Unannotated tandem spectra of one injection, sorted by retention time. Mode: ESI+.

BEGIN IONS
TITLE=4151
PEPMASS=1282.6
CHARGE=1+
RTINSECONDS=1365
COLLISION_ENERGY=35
1061.2 28
1263.1 100
END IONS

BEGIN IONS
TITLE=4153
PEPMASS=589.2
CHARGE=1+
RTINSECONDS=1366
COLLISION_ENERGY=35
311.1 36
323.2 45
335.2 8
377.2 7
401.3 9
419.2 7
505.1 11
523.1 21
541.1 26
559.1 100
END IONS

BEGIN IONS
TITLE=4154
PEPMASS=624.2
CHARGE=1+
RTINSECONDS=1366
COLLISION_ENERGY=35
311.2 19
323.1 11
341.0 4
401.1 4
504.9 4
523.0 18
541.2 17
559.0 93
588.3 34
589.0 100
END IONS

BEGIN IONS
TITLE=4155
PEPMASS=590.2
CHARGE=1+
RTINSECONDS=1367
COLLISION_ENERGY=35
311.1 26
312.1 35
323.1 35
324.2 45
402.1 12
506.1 24
524.2 23
542.1 29
559.4 39
560.1 100
END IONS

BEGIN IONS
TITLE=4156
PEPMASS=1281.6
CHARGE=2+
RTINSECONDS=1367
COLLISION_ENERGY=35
1119.3 96
1233.4 100
END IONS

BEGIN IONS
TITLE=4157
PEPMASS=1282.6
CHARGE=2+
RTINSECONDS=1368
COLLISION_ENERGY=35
658.4 10
1734.3 100
1849.1 78
END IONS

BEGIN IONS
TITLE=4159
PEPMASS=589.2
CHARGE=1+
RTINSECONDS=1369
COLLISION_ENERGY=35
279.1 5
291.1 6
311.2 40
323.2 49
335.2 10
401.1 9
505.2 8
523.2 22
541.1 23
559.0 100
END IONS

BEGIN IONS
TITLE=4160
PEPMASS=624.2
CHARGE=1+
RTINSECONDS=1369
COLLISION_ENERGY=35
311.1 19
323.1 13
340.8 6
377.1 5
504.9 4
523.1 17
541.1 22
559.0 80
588.3 14
588.9 100
END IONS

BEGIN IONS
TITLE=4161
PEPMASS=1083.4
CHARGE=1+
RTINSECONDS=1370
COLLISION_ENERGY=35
407.2 25
509.1 100
647.6 22
670.6 23
716.1 48
965.8 26
1010.8 31
1012.5 55
1054.7 21
1066.7 31
END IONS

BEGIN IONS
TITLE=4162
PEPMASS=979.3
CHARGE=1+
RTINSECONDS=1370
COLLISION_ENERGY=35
370.1 20
633.4 19
735.2 18
830.6 27
837.8 31
881.3 31
937.1 100
937.7 100
947.1 48
961.0 17
END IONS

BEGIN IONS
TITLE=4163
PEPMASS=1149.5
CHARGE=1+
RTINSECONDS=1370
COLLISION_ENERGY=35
810.2 14
810.8 43
888.3 32
969.3 83
995.2 21
1016.9 34
1113.1 77
1118.2 32
1119.0 100
1119.9 41
END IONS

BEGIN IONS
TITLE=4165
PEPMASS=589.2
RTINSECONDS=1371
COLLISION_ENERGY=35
229.2 9
291.2 18
311.2 29
323.1 42
335.3 11
347.1 10
401.1 14
523.1 29
541.0 33
559.1 100
END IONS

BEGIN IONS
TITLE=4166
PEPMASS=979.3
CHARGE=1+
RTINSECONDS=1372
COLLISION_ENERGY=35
438.1 23
464.4 11
730.4 15
755.3 18
908.8 10
938.0 100
952.6 74
958.6 61
965.8 79
966.6 10
END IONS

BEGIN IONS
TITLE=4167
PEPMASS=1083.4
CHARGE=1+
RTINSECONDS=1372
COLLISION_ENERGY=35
693.5 55
850.3 40
859.2 51
873.7 87
880.8 30
907.5 100
968.4 42
980.2 75
1039.1 22
1053.7 36
END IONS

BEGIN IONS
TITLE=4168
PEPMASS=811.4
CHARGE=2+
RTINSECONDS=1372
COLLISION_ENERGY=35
666.2 13
680.3 55
722.8 12
728.0 6
736.3 13
737.0 100
788.5 19
793.5 9
1165.5 15
1222.5 8
END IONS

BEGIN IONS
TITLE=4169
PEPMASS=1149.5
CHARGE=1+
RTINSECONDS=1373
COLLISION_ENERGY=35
705.4 37
734.2 28
791.3 50
825.4 100
END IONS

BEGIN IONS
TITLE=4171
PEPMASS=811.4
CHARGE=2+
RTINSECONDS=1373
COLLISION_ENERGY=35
666.4 13
680.2 57
680.9 22
722.8 17
736.8 100
737.4 30
788.4 25
1066.5 13
1164.7 12
1165.5 19
END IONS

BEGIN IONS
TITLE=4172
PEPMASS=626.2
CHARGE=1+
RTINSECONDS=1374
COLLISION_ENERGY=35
219.2 60
289.2 19
382.3 22
395.3 16
413.0 20
414.3 24
589.4 15
590.8 93
608.4 100
609.2 19
END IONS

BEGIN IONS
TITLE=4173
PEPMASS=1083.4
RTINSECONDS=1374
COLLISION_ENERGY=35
644.9 17
799.5 22
881.4 45
899.6 31
966.8 37
1011.5 32
1041.9 100
1050.7 20
1054.5 40
1055.8 60
END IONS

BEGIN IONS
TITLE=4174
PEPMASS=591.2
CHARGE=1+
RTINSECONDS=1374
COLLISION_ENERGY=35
379.3 100
410.8 67
429.2 50
501.0 66
507.2 59
561.2 97
570.2 63
571.4 76
573.8 57
575.7 90
END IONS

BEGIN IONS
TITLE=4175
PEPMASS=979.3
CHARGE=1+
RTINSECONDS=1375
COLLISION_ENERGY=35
442.2 27
617.1 20
831.5 33
901.6 40
918.2 24
929.8 31
931.3 31
937.9 37
939.1 48
953.5 100
END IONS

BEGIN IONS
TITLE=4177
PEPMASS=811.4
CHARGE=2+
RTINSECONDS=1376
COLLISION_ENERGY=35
666.1 16
679.8 21
680.5 40
722.9 9
736.6 100
737.4 16
787.9 8
788.6 13
1164.5 15
1165.5 13
END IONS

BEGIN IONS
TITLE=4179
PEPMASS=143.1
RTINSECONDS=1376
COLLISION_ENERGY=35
97.2 5
102.2 4
115.1 4
122.4 12
125.1 100
134.1 4
END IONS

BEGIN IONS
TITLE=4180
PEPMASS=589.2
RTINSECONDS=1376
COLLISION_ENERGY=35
311.2 53
323.1 73
348.3 34
365.2 21
377.3 21
500.5 26
515.3 24
522.7 57
541.2 47
559.2 100
END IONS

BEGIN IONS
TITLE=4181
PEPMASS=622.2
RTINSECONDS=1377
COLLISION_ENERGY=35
177.1 12
374.0 100
390.4 2
410.4 5
442.3 2
460.3 3
505.6 3
536.0 2
604.3 2
END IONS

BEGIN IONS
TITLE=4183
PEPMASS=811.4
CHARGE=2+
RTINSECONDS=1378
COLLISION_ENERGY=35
666.3 17
680.2 63
681.0 15
722.7 13
736.7 100
737.5 46
788.5 25
793.5 14
1165.5 23
1222.5 12
END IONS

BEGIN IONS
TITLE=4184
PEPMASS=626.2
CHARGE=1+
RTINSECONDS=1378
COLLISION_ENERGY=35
219.2 21
381.6 6
413.2 15
414.1 33
463.8 5
485.7 5
590.9 7
607.7 9
608.3 100
609.3 7
END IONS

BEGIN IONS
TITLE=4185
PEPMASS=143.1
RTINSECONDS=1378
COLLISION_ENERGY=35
97.2 4
102.1 3
122.3 15
125.2 100
131.1 3
134.0 3
END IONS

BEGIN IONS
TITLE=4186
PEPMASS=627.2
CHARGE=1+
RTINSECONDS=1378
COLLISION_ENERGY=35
414.3 37
415.3 50
478.0 42
479.6 27
487.9 81
493.8 56
502.7 63
530.5 25
602.8 75
609.2 100
END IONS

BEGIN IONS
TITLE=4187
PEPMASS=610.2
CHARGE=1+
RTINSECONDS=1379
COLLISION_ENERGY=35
195.1 17
365.1 12
368.3 11
397.2 93
398.2 46
436.1 17
448.2 100
449.2 48
577.2 18
578.2 17
END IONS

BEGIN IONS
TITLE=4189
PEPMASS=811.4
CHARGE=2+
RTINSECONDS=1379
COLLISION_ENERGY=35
666.2 14
680.2 47
681.0 17
722.9 10
736.7 100
737.5 38
788.3 16
793.5 13
1164.6 9
1165.5 16
END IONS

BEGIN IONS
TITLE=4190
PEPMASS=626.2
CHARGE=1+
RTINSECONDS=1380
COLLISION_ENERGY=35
219.2 8
381.2 10
382.3 8
413.1 15
414.3 18
415.6 13
449.3 9
594.4 11
608.1 100
608.9 16
END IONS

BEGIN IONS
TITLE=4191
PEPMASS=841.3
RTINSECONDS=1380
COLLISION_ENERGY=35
464.2 8
490.3 9
522.2 20
629.1 9
647.2 49
679.1 100
773.2 10
791.3 7
809.3 41
823.1 9
END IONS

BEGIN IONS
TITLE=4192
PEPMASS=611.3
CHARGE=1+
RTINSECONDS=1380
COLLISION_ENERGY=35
195.1 13
366.3 11
397.2 45
398.2 74
399.3 84
438.3 13
448.2 22
449.2 74
450.3 100
579.3 48
END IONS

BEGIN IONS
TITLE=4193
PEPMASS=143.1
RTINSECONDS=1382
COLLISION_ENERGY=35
97.4 3
102.2 4
107.4 2
115.2 4
122.2 4
122.8 7
125.2 100
131.6 2
134.3 2
END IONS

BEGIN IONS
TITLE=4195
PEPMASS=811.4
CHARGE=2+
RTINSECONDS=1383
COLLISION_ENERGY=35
666.2 18
680.2 59
681.0 16
722.8 17
736.8 100
737.5 36
788.5 24
793.5 12
1066.4 10
1165.5 20
END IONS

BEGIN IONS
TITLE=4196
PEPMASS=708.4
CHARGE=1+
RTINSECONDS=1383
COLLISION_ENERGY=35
310.3 4
455.3 7
672.3 44
690.3 100
END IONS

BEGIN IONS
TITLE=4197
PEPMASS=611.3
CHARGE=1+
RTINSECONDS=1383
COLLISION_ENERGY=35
195.2 12
366.3 13
397.2 36
398.3 63
399.3 88
438.1 13
448.2 21
449.1 77
450.1 100
579.3 46
END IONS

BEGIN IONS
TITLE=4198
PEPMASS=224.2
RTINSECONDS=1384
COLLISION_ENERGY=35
146.9 9
165.2 34
166.3 13
178.2 16
182.6 17
183.2 42
196.3 16
206.1 26
207.1 100
208.0 27
END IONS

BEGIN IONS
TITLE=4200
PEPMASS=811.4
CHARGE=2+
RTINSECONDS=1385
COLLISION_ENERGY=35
666.3 16
680.2 54
681.0 16
722.7 13
736.8 100
737.4 28
788.5 20
793.5 10
1164.6 8
1165.5 19
END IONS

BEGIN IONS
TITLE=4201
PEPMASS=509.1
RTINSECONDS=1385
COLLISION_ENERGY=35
347.1 100
END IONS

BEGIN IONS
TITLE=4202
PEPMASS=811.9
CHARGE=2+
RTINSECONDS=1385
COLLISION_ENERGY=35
667.0 11
680.2 24
680.8 40
681.4 10
723.6 11
736.7 27
737.4 100
789.0 22
1165.6 8
1166.5 13
END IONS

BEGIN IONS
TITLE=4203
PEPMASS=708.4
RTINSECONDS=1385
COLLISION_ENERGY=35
310.1 3
455.2 6
672.3 39
690.2 100
END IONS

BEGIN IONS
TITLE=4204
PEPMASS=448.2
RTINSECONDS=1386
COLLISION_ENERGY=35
137.2 8
153.4 5
187.2 5
205.2 4
225.2 4
233.1 20
251.1 100
268.9 43
429.8 13
430.6 32
END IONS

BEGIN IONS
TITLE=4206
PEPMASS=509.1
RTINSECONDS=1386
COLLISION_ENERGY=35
347.1 100
END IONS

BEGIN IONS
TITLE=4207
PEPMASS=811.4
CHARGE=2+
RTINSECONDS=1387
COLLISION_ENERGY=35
666.2 15
680.2 66
681.0 15
722.7 15
736.8 100
737.5 37
788.3 15
789.0 12
793.5 13
1165.6 24
END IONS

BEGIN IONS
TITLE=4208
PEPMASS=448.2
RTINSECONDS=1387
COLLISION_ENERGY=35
163.4 4
233.1 32
251.1 100
268.3 8
269.0 67
316.7 4
394.9 6
413.1 9
430.5 47
431.7 8
END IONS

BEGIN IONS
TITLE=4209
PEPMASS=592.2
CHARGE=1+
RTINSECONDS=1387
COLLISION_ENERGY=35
177.1 20
344.1 100
END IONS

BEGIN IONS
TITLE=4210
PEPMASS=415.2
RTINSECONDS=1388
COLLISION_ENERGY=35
167.1 6
210.2 7
220.2 5
238.2 8
296.8 8
356.3 5
386.3 8
396.1 8
397.1 5
406.3 100
END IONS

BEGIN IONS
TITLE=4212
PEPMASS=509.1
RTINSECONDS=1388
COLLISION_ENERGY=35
347.1 100
END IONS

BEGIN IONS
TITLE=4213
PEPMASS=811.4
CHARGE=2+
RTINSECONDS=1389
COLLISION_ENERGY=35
666.1 17
680.2 57
681.0 16
723.1 19
736.8 100
737.5 30
788.5 23
1066.5 7
1164.7 10
1165.6 19
END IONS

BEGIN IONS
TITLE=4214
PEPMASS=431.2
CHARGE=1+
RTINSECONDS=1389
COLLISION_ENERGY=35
216.3 30
233.0 23
251.1 21
269.1 29
341.2 25
359.2 33
377.0 24
395.2 42
413.0 100
422.0 32
END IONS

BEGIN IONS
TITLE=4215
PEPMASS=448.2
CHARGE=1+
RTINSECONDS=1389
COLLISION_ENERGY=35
173.3 9
233.1 42
250.3 30
251.1 100
268.4 47
269.2 52
412.3 12
413.0 11
429.3 16
430.3 70
END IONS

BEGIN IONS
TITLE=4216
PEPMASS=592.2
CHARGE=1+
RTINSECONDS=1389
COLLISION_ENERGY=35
177.2 17
344.1 100
END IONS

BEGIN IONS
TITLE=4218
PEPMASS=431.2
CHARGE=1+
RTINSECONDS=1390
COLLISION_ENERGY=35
233.1 11
250.9 13
269.1 15
317.0 9
341.3 12
359.0 14
377.1 11
395.0 20
413.0 100
421.5 11
END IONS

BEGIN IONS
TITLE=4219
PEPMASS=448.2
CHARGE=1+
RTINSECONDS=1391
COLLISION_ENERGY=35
163.3 6
173.2 8
233.1 42
250.4 25
251.1 100
268.4 21
269.0 65
413.0 12
429.4 14
430.4 59
END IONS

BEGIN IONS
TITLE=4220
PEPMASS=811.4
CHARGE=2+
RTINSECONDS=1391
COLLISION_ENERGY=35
666.1 18
680.2 68
722.7 17
736.3 47
737.0 100
788.1 18
788.9 9
793.3 9
1164.5 16
1165.4 17
END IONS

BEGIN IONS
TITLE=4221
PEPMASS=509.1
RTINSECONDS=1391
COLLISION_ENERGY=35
347.1 100
END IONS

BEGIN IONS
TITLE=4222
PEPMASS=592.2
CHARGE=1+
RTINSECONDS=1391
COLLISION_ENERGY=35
177.2 20
344.2 100
416.2 3
END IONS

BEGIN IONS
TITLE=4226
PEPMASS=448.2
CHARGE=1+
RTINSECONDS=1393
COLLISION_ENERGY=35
173.2 10
233.0 41
250.3 13
251.0 100
268.3 28
269.1 52
412.3 10
413.1 10
429.7 17
430.6 47
END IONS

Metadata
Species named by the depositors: Spinacia oleracea
MS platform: LTQ-FT (Thermo Fisher Scientific)
This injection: tissue: leaf; organism: Spinacia oleracea; cultivar: Nihon
Project: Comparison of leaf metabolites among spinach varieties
